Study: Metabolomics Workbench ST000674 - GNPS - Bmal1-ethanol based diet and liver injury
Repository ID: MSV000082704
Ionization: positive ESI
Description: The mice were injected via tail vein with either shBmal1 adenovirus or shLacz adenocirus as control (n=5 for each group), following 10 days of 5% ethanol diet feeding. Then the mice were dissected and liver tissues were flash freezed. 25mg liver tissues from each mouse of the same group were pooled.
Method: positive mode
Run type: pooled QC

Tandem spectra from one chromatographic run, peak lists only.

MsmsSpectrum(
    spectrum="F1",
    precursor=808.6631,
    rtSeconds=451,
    peak_mz=[184.0734, 185.0774, 262.2531, 264.2687, 610.5923, 625.5128, 628.6008, 646.6168, 667.5656, 749.5089, 788.6231, 790.6520, 805.9994],
    rel=[94, 6, 7, 16, 12, 9, 42, 6, 100, 8, 3, 93, 5]
)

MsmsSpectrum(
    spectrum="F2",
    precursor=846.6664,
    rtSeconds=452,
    peak_mz=[184.0733, 705.5813, 788.6147, 846.6604],
    rel=[14, 5, 100, 21]
)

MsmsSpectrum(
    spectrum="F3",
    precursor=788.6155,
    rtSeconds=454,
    peak_mz=[86.0979, 124.9998, 166.0623, 184.0720, 184.8561, 184.9605, 185.0686, 185.1666, 504.3435, 506.3608, 524.3701, 605.5491, 786.0933, 788.6114],
    rel=[1, 3, 1, 28, 1, 2, 1, 1, 1, 1, 2, 1, 4, 100]
)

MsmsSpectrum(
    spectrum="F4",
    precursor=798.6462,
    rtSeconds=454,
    peak_mz=[184.0727, 369.3366, 370.3399, 371.3440, 655.5635, 656.5670, 657.5733],
    rel=[5, 3, 4, 3, 6, 11, 100]
)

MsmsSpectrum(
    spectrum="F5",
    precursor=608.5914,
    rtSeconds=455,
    peak_mz=[309.2438, 311.2587, 313.2752, 335.2573, 337.2722, 339.2858, 383.1384, 384.1413, 495.2674, 496.2657, 552.3336, 573.4883, 573.5091, 575.4840, 575.5057, 590.5833, 591.4587, 591.4891],
    rel=[12, 81, 32, 22, 87, 21, 8, 10, 15, 80, 65, 100, 12, 6, 26, 53, 6, 22]
)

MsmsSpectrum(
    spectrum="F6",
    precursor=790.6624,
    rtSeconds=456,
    peak_mz=[124.9997, 184.0725, 185.0757, 186.0773, 649.5186, 788.0870],
    rel=[5, 100, 46, 19, 2, 5]
)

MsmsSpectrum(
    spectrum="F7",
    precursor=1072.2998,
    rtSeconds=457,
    peak_mz=[147.0644, 221.0842, 267.0006, 281.0527, 297.0775, 341.0189, 355.0707, 371.1009, 415.0391, 429.0868, 445.1231, 503.1075, 519.1429, 577.1188, 815.2034, 1037.2284, 1037.2605, 1072.3035],
    rel=[1, 2, 2, 5, 2, 6, 18, 13, 1, 13, 12, 6, 3, 3, 1, 1, 10, 100]
)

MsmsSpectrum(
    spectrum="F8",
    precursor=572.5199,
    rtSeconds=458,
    peak_mz=[239.2335, 285.2411, 299.2584, 313.2727, 327.2951, 537.4858, 555.4961, 572.5143],
    rel=[1, 3, 12, 17, 3, 100, 4, 3]
)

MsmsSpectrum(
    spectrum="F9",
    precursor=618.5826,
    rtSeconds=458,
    peak_mz=[236.2376, 250.2546, 252.2685, 262.2532, 264.2708, 280.2668, 282.2778, 313.2740, 337.2767, 527.4854, 570.5591, 575.4965, 575.5147, 582.5553, 583.4930, 600.5687, 601.5154, 618.5825],
    rel=[4, 1, 4, 31, 22, 4, 5, 3, 2, 1, 5, 6, 2, 12, 1, 100, 5, 40]
)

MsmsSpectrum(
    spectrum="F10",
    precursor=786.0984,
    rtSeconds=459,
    peak_mz=[86.0978, 125.0003, 184.0738, 185.0757, 784.0745],
    rel=[1, 2, 100, 1, 1]
)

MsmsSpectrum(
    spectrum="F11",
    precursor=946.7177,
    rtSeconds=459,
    peak_mz=[252.2690, 264.2681, 282.2777, 340.3551, 574.5994, 586.5910, 588.6093, 601.5035, 604.6005, 622.6126, 766.6512, 784.6699, 814.6240, 815.6387, 928.7048, 946.7164],
    rel=[2, 19, 2, 2, 3, 14, 3, 1, 100, 14, 6, 1, 2, 8, 98, 94]
)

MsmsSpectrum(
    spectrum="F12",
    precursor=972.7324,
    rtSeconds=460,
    peak_mz=[252.2685, 264.2693, 282.2768, 612.6071, 614.6293, 630.6161, 648.6245, 792.6642, 954.7203, 972.7350],
    rel=[3, 17, 2, 12, 1, 88, 14, 3, 100, 85]
)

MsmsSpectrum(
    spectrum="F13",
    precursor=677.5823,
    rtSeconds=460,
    peak_mz=[59.0642, 67.0555, 95.0850, 263.2462, 378.2716, 379.2843, 380.2897, 579.5344, 600.5042, 616.2062, 617.1821, 642.5291, 660.5298, 677.5771],
    rel=[20, 1, 1, 1, 1, 5, 7, 5, 3, 1, 9, 1, 7, 100]
)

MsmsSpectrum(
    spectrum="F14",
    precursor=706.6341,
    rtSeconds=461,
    peak_mz=[88.0776, 88.1142, 184.0735, 185.0782, 313.2709, 314.2786, 315.2839, 334.1656, 339.2812, 341.3076, 393.2998, 394.3012, 565.5572, 629.5410, 646.4320, 671.5674, 688.5475, 689.5651],
    rel=[16, 100, 25, 3, 15, 16, 14, 3, 3, 4, 7, 6, 58, 3, 6, 12, 4, 11]
)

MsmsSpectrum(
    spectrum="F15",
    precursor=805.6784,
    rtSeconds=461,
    peak_mz=[184.0735, 185.0767, 336.3335, 385.2737, 386.2773, 420.3236, 421.3264, 508.2805, 509.2853, 664.5720, 787.5847],
    rel=[100, 2, 2, 48, 56, 26, 27, 2, 3, 27, 4]
)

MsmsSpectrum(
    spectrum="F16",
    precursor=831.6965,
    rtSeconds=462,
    peak_mz=[125.0005, 184.0734, 385.2765, 386.2766, 446.3381, 447.3336, 465.3432, 690.5881, 773.6438, 813.6828, 831.6910],
    rel=[1, 31, 1, 1, 1, 1, 12, 1, 1, 3, 100]
)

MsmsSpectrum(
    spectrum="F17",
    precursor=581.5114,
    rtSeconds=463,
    peak_mz=[238.2470, 239.2510, 250.2532, 251.2562, 252.2681, 264.2697, 265.2751, 268.2644, 282.2788, 299.2602, 313.2755, 339.2899, 533.5457, 545.5453, 563.5044, 563.5634, 564.5299, 581.5123],
    rel=[2, 4, 22, 19, 2, 17, 12, 3, 2, 4, 5, 5, 2, 11, 33, 100, 3, 4]
)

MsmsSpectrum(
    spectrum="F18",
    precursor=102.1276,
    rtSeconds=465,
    peak_mz=[58.0686, 60.0487, 60.0849, 72.0851, 74.0998, 84.0854, 102.1298],
    rel=[12, 100, 12, 3, 11, 1, 84]
)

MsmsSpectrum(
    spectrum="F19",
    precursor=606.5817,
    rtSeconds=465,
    peak_mz=[236.2358, 238.2563, 250.2534, 262.2527, 264.2653, 268.2645, 269.2288, 278.2882, 280.2690, 282.2813, 336.1700, 338.3402, 558.5625, 570.5584, 588.5682, 589.5223, 606.5809],
    rel=[2, 3, 37, 5, 3, 5, 1, 1, 2, 1, 1, 1, 3, 11, 100, 3, 25]
)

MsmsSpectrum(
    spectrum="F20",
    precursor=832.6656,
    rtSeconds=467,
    peak_mz=[184.0740, 185.0766, 385.2758, 386.2794, 387.2816, 446.3410, 447.3435, 448.3451, 465.3465, 466.3504, 601.5215, 649.5161, 652.6287, 663.5710, 670.6327, 691.5984, 773.5131, 814.6974],
    rel=[100, 9, 13, 17, 9, 7, 12, 7, 14, 13, 9, 23, 6, 12, 10, 21, 25, 4]
)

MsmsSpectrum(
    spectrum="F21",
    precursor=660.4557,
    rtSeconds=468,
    peak_mz=[135.1193, 145.1001, 185.1334, 203.1800, 211.1488, 259.2445, 269.2256, 285.2174, 287.2376, 295.2429, 313.2744, 337.2758, 339.2892, 341.3064, 361.2767, 387.2932, 625.5186, 643.5294],
    rel=[2, 2, 2, 4, 2, 2, 7, 3, 11, 10, 100, 4, 62, 8, 12, 10, 68, 58]
)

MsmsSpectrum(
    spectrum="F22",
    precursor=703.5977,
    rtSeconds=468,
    peak_mz=[59.0639, 184.0726, 339.2887, 685.5761, 686.5350, 703.5898],
    rel=[13, 13, 1, 1, 1, 100]
)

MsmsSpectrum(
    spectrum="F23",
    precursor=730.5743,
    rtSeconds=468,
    peak_mz=[121.1027, 184.0716, 247.2409, 265.2516, 294.3144, 307.2992, 339.2891, 341.3036, 364.2572, 367.3206, 392.2930, 420.3258, 462.3027, 466.3194, 589.5524, 695.5579, 712.5607, 730.5720],
    rel=[1, 3, 1, 1, 2, 3, 44, 1, 2, 3, 23, 1, 2, 1, 14, 1, 2, 100]
)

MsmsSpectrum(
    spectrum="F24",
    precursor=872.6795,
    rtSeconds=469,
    peak_mz=[184.0732, 575.5001, 813.6045, 814.6303],
    rel=[15, 1, 1, 100]
)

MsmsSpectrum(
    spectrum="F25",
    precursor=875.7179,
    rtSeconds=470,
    peak_mz=[184.0727, 575.4971, 576.5073, 578.5198, 602.5123, 788.6137, 816.6332, 817.6390],
    rel=[10, 2, 2, 2, 2, 100, 2, 5]
)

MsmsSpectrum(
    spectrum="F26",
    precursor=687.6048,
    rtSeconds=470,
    peak_mz=[135.1174, 229.1941, 265.2550, 266.2589, 271.2426, 272.2444, 295.2415, 296.2448, 313.2540, 314.2566, 339.2902, 340.2937, 341.3054, 342.3096, 387.2892, 388.2924, 652.5382, 670.5486],
    rel=[1, 2, 2, 1, 2, 2, 7, 8, 13, 12, 100, 95, 4, 4, 12, 15, 59, 51]
)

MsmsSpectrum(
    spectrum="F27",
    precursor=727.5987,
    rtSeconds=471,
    peak_mz=[59.0634, 293.2137, 295.1948, 313.2691, 329.2254, 363.2867, 381.2942, 382.2974, 427.2813, 576.5109, 578.5234, 607.4561, 650.5083, 667.4825, 692.6047, 697.5442, 710.5562, 727.5931],
    rel=[10, 1, 5, 1, 1, 1, 4, 4, 1, 1, 3, 12, 2, 28, 1, 1, 1, 100]
)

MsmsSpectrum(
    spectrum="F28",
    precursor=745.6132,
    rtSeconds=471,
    peak_mz=[100.1128, 184.0731, 264.2664, 364.3455, 364.3573, 586.5903, 603.5328, 604.5430, 604.6011, 684.5251, 684.5721, 685.4079, 710.6295, 727.6097, 727.6400, 745.6157],
    rel=[2, 4, 6, 1, 2, 30, 5, 57, 100, 1, 3, 1, 1, 10, 1, 96]
)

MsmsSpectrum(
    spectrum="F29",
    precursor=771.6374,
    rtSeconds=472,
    peak_mz=[184.0742, 264.2694, 390.3738, 612.6068, 629.5393, 630.5549, 630.6185, 710.5803, 753.6260, 771.6304],
    rel=[2, 5, 2, 27, 1, 18, 85, 3, 14, 100]
)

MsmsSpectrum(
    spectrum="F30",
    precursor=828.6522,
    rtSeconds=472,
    peak_mz=[184.0734, 197.0805, 237.1123, 597.5322, 630.6035, 645.4819, 645.5794, 657.4809, 687.5701, 768.5278, 769.4754, 769.5533, 785.5413, 785.5696, 793.6125, 810.6503, 811.6074, 811.6423],
    rel=[78, 56, 5, 6, 6, 25, 8, 6, 12, 5, 36, 6, 23, 8, 100, 8, 10, 11]
)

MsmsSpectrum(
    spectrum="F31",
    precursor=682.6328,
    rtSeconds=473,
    peak_mz=[88.0794, 88.1142, 280.2635, 313.2752, 316.2894, 337.2721, 339.2896, 427.2829, 553.3473, 577.5228, 609.3744, 609.3909, 646.6124, 664.6116, 664.6346, 665.4713, 665.5723, 682.6295],
    rel=[8, 32, 3, 7, 2, 2, 15, 5, 2, 27, 2, 8, 12, 6, 15, 14, 2, 100]
)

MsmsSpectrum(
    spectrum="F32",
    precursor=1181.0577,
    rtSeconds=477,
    peak_mz=[313.2737, 339.2896, 340.2984, 551.5048, 569.5067, 569.5287, 577.5218, 578.5244, 586.5384, 595.5319, 610.5947, 612.5566, 613.5372, 613.5471, 613.5750, 614.5393, 614.5714, 1181.0515],
    rel=[36, 24, 2, 70, 5, 1, 82, 4, 29, 13, 1, 100, 1, 2, 4, 4, 4, 2]
)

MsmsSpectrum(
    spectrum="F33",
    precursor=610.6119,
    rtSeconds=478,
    peak_mz=[147.1186, 163.1451, 245.2205, 257.2498, 263.2399, 310.3091, 311.2596, 313.2756, 337.2761, 339.2921, 575.5062, 577.5153, 577.5392, 592.5446, 592.6151, 593.5175, 603.5517],
    rel=[1, 2, 2, 1, 4, 2, 18, 35, 33, 22, 100, 3, 2, 5, 2, 13, 1]
)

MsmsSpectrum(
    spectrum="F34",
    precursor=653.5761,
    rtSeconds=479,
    peak_mz=[59.0659, 263.2363, 264.2388, 311.2361, 339.2893, 353.2689, 354.2735, 355.2865, 356.2906, 379.2858, 380.2878, 381.3040, 382.3052, 408.3175, 548.4745, 575.5121, 576.5072, 603.5347],
    rel=[6, 10, 5, 6, 16, 16, 17, 39, 35, 45, 69, 41, 47, 16, 20, 9, 100, 21]
)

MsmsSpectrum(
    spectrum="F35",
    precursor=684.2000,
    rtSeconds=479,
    peak_mz=[73.0486, 147.0641, 207.0311, 221.0846, 267.0009, 281.0530, 295.1024, 324.9907, 341.0193, 355.0724, 371.1000, 400.9849, 400.9991, 429.0889, 445.1209, 474.9945, 489.0529, 684.2045],
    rel=[1, 2, 4, 6, 4, 4, 2, 1, 23, 12, 1, 2, 1, 29, 1, 1, 2, 100]
)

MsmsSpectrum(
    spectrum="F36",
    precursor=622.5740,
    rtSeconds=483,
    peak_mz=[248.2489, 262.2532, 263.2564, 264.2612, 265.2542, 266.2570, 281.2680, 338.2804, 339.2899, 340.2932, 341.3053, 342.3078, 530.4979, 574.5858, 586.5866, 602.5928, 604.5382, 604.5881],
    rel=[1, 6, 9, 4, 3, 2, 1, 1, 25, 45, 2, 2, 2, 1, 3, 1, 100, 26]
)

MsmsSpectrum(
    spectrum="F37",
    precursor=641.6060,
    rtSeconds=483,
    peak_mz=[266.2557, 338.2781, 339.2888, 340.2936, 341.2967, 342.3003, 343.3107, 344.3141, 604.5386, 605.5402, 606.5435, 624.5540],
    rel=[1, 2, 13, 29, 36, 20, 3, 1, 6, 4, 100, 8]
)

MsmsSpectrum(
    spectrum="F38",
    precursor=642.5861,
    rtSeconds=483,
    peak_mz=[266.2564, 338.2761, 339.2863, 340.2907, 341.2953, 342.2990, 343.3034, 344.3148, 348.2892, 578.5896, 605.5421, 606.5479, 607.5471, 624.5793, 625.5566, 642.5832],
    rel=[2, 2, 7, 19, 33, 24, 12, 2, 1, 6, 10, 7, 100, 3, 8, 91]
)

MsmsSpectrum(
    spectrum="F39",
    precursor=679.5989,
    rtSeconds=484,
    peak_mz=[59.0637, 123.1156, 263.2374, 264.2394, 265.2517, 379.2830, 380.2862, 381.2987, 382.3041, 397.2965, 407.3145, 408.3192, 574.4910, 601.5187, 602.5214, 644.5128, 662.5404],
    rel=[63, 3, 5, 6, 3, 61, 78, 62, 100, 4, 22, 27, 42, 7, 95, 3, 32]
)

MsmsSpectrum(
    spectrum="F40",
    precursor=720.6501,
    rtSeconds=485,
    peak_mz=[83.0879, 100.1134, 184.0736, 319.1945, 320.1966, 321.2119, 322.2153, 377.2362, 579.5341, 603.5877, 605.5484, 629.6025, 659.4965, 660.4951, 720.6470],
    rel=[3, 35, 24, 10, 8, 19, 20, 3, 50, 3, 5, 4, 5, 58, 100]
)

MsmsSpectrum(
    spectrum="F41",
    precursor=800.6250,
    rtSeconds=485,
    peak_mz=[184.0734, 185.0770, 264.2692, 265.2720, 266.2751, 575.5089, 590.6191, 601.6128, 602.6158, 604.6301, 618.6172, 619.6247, 620.6226, 638.6370, 659.5968, 781.6820, 782.6765, 783.6113],
    rel=[49, 4, 12, 14, 4, 2, 2, 3, 10, 2, 4, 11, 34, 4, 100, 3, 95, 4]
)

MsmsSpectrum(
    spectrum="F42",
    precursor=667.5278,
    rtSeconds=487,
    peak_mz=[337.2737, 338.2779, 339.2818, 340.2898, 341.2962, 342.2988, 365.3054, 366.3089, 367.3147, 368.3223, 369.3274, 370.3302, 630.5527, 631.5561, 632.5585, 649.6340, 650.5709, 667.5243],
    rel=[5, 15, 19, 18, 12, 6, 4, 8, 18, 18, 17, 9, 5, 8, 100, 16, 29, 86]
)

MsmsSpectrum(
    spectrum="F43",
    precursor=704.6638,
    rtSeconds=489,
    peak_mz=[59.0630, 184.0742, 185.0764, 263.2417, 339.2874, 379.2875, 381.2931, 405.3109, 407.3167, 409.3457, 433.3347, 571.4675, 599.5062, 627.5450, 669.5962, 687.5236, 687.5555, 704.6714],
    rel=[10, 32, 5, 4, 4, 11, 6, 4, 100, 8, 4, 4, 69, 7, 6, 4, 32, 63]
)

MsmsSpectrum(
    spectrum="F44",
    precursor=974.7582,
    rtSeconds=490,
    peak_mz=[264.2682, 551.5012, 614.6183, 626.5775, 632.6346, 639.5035, 650.6400, 750.5542, 897.6272, 914.6108, 916.6744, 921.7423, 939.7227, 939.7626, 956.7399, 957.6078, 957.7090, 957.7520],
    rel=[18, 5, 14, 2, 77, 2, 17, 4, 3, 6, 23, 5, 3, 12, 100, 6, 6, 2]
)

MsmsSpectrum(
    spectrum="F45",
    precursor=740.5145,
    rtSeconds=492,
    peak_mz=[282.2784, 313.2733, 337.2740, 339.2887, 361.2726, 365.3049, 367.2992, 395.3177, 415.3222, 441.3369, 443.3477, 467.3668, 577.5228, 599.5027, 610.5403, 705.5798, 723.5897, 740.5234],
    rel=[5, 7, 7, 86, 4, 7, 18, 15, 4, 58, 7, 6, 10, 89, 4, 46, 100, 89]
)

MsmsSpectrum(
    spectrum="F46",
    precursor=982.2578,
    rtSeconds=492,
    peak_mz=[207.0356, 223.0637, 266.9951, 281.0501, 297.0824, 341.0186, 355.0697, 371.1021, 415.0473, 429.0871, 445.1202, 503.1149, 519.1369, 521.1140, 982.2556],
    rel=[1, 1, 1, 6, 2, 6, 17, 20, 1, 10, 13, 2, 3, 1, 100]
)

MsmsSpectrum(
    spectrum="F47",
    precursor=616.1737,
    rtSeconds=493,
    peak_mz=[250.2519, 498.1494, 557.1624, 586.5977, 598.5872, 614.1924, 616.1761],
    rel=[2, 2, 11, 1, 1, 1, 100]
)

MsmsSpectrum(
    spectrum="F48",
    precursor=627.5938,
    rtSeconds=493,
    peak_mz=[313.2753, 327.2903, 328.2927, 339.2892, 340.2933, 353.3065, 354.3057, 591.5364, 592.5367, 610.5485],
    rel=[1, 11, 13, 10, 14, 1, 2, 1, 100, 4]
)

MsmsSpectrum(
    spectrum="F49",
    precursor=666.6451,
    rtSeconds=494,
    peak_mz=[290.2550, 339.2886, 340.2930, 341.3031, 342.3079, 343.3103, 363.2894, 364.2918, 365.2969, 367.2840, 369.3003, 393.3015, 395.3155, 547.4738, 575.5032, 631.5571, 648.6292, 649.5646],
    rel=[6, 8, 13, 21, 26, 17, 10, 21, 18, 27, 22, 30, 52, 4, 49, 100, 22, 46]
)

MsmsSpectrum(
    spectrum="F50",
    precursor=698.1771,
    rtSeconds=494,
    peak_mz=[521.1395, 550.1909, 565.1385, 579.1538, 594.1700, 636.0916, 638.1558, 656.1616, 656.1828, 698.1800],
    rel=[15, 3, 2, 1, 18, 1, 100, 5, 4, 56]
)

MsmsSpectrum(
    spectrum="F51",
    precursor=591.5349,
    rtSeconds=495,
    peak_mz=[95.0843, 224.2411, 236.2397, 237.2439, 247.2398, 250.2542, 251.2542, 253.2529, 265.2645, 291.1150, 385.2239, 561.5912, 573.5851, 591.5314],
    rel=[1, 1, 1, 1, 1, 4, 5, 2, 1, 1, 1, 1, 2, 100]
)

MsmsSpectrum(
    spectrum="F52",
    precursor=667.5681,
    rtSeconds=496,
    peak_mz=[264.2411, 341.3006, 342.3063, 343.3122, 367.2846, 368.2877, 369.3003, 370.3031, 393.2992, 394.3028, 395.3168, 396.3192, 575.5026, 576.5055, 632.5602, 649.6329, 650.5624, 667.5710],
    rel=[2, 1, 2, 2, 3, 4, 9, 12, 13, 20, 6, 10, 3, 31, 10, 3, 5, 100]
)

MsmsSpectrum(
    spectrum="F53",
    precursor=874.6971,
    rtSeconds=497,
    peak_mz=[184.0734, 547.4725, 575.5027, 577.5184, 601.5170, 603.4595, 603.5360, 629.4683, 787.6062, 787.6664, 801.6807, 816.6448, 874.6859],
    rel=[12, 1, 4, 3, 3, 1, 1, 1, 3, 2, 1, 100, 46]
)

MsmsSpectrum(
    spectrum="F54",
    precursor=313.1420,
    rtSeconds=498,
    peak_mz=[65.0418, 91.0554, 149.0242, 165.1250, 205.0818, 286.1566],
    rel=[11, 53, 100, 8, 20, 10]
)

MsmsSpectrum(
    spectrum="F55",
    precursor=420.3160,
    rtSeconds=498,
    peak_mz=[150.0219, 162.9456, 252.9857, 264.2689, 284.9688, 294.9930, 297.0051, 313.0060, 325.0429, 343.0468, 355.0782, 355.0919, 385.1205, 402.1550, 403.1516, 403.1710, 411.3159, 420.3219],
    rel=[6, 23, 5, 5, 5, 5, 8, 24, 51, 15, 3, 6, 4, 12, 8, 5, 23, 100]
)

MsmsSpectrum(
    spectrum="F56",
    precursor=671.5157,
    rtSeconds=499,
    peak_mz=[119.0823, 143.0811, 268.2986, 269.3033, 294.2236, 312.2644, 337.2802, 348.2902, 385.2732, 386.2778, 391.2885, 575.5142, 607.6266, 607.6484, 653.6016, 654.5529, 669.3875, 669.4532],
    rel=[2, 2, 5, 8, 3, 3, 2, 6, 67, 100, 2, 4, 6, 2, 6, 19, 2, 2]
)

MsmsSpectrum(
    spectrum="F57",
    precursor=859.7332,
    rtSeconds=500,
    peak_mz=[184.0736, 385.2700, 386.2755, 474.3711, 718.6037, 796.6816, 801.6833, 814.7233, 842.6772],
    rel=[21, 2, 3, 1, 1, 1, 100, 1, 1]
)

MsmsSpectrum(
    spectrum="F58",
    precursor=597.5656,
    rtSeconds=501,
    peak_mz=[254.2483, 255.2526, 269.2238, 282.2788, 283.2842, 285.2269, 286.2260, 302.2536, 303.2551, 313.2738, 314.2809, 331.2872, 339.2877, 340.2907, 341.3070, 548.5438, 549.5455, 579.5347],
    rel=[24, 20, 2, 8, 9, 4, 3, 6, 2, 29, 2, 2, 9, 9, 34, 2, 40, 100]
)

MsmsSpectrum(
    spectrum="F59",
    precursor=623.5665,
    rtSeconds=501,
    peak_mz=[59.0639, 252.2708, 253.2686, 264.2682, 265.2728, 282.2787, 283.2835, 313.2727, 339.2910, 341.3069, 367.3273, 575.5562, 575.5919, 587.5932, 604.6077, 605.5511, 605.6061, 623.5636],
    rel=[4, 2, 2, 25, 21, 7, 7, 4, 6, 5, 3, 3, 4, 9, 2, 11, 100, 60]
)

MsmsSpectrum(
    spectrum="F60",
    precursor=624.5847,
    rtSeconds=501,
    peak_mz=[59.0640, 264.2690, 265.2728, 266.2781, 282.2766, 283.2843, 284.2902, 314.2707, 339.2935, 340.2948, 341.3036, 342.3097, 367.3248, 576.5643, 588.5994, 604.6091, 606.5496, 606.6094],
    rel=[5, 18, 19, 9, 5, 6, 5, 2, 3, 3, 3, 4, 2, 3, 10, 4, 11, 100]
)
